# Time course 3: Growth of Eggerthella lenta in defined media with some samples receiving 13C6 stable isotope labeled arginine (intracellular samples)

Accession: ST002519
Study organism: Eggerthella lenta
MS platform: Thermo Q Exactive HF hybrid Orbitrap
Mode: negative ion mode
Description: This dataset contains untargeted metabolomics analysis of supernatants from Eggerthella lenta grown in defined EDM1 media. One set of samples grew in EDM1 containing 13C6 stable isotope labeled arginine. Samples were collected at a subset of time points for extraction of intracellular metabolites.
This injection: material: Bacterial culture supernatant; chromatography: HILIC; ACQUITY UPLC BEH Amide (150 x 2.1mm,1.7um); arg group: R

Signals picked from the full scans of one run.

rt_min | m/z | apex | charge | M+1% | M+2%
9.92 | 336.9843 | 5.5e5 | - | - | -
9.93 | 100.9337 | 1.0e6 | - | - | -
9.93 | 116.0354 | 7.4e5 | 1 | 6 | -
9.93 | 89.0245 | 2.5e5 | - | - | -
9.94 | 96.9602 | 2.0e7 | 1 | 0 | 4
9.94 | 194.9276 | 1.5e7 | - | - | -
9.94 | 91.0038 | 3.1e6 | - | - | -
9.94 | 196.9234 | 1.3e6 | - | - | -
9.94 | 216.9096 | 4.8e5 | - | - | -
9.96 | 259.8397 | 2.1e6 | - | - | -
9.96 | 260.8397 | 2.8e5 | 1 | 8 | 11
9.97 | 196.8855 | 6.4e5 | - | - | -
9.98 | 231.9319 | 3.1e6 | - | - | -
9.98 | 61.9883 | 1.1e6 | - | - | -
9.98 | 144.9235 | 8.1e5 | 1 | 2 | 2
9.98 | 187.9420 | 5.8e5 | - | - | -
9.98 | 194.9368 | 4.9e5 | - | - | -
9.98 | 232.9319 | 3.0e5 | 1 | 20 | -
9.98 | 237.8883 | 2.3e5 | - | - | -
10.01 | 61.9883 | 1.4e6 | - | - | -
10.04 | 116.9286 | 1.2e6 | - | - | -
10.05 | 61.9884 | 1.4e6 | - | - | -
10.09 | 61.9883 | 1.3e6 | - | - | -
10.10 | 91.0038 | 2.6e6 | - | - | -
10.10 | 115.9208 | 1.4e6 | - | - | -
10.10 | 61.9883 | 1.4e6 | - | - | -
10.10 | 311.0017 | 2.7e5 | 1 | 8 | 8
10.16 | 96.9697 | 1.5e6 | - | - | -
10.16 | 61.9883 | 1.4e6 | - | - | -
10.18 | 91.0038 | 2.6e6 | - | - | -
10.22 | 96.9603 | 3.2e5 | - | - | -
10.27 | 100.9337 | 5.2e5 | - | - | -
10.40 | 61.9883 | 1.2e6 | - | - | -
10.50 | 91.0038 | 2.5e6 | - | - | -
10.53 | 61.9883 | 1.0e6 | - | - | -
10.58 | 61.9883 | 1.0e6 | - | - | -
10.62 | 174.9562 | 1.6e6 | - | - | -
10.62 | 173.9263 | 2.9e5 | - | - | -
10.67 | 146.9387 | 2.5e5 | - | - | -
10.78 | 91.0038 | 2.6e6 | - | - | -
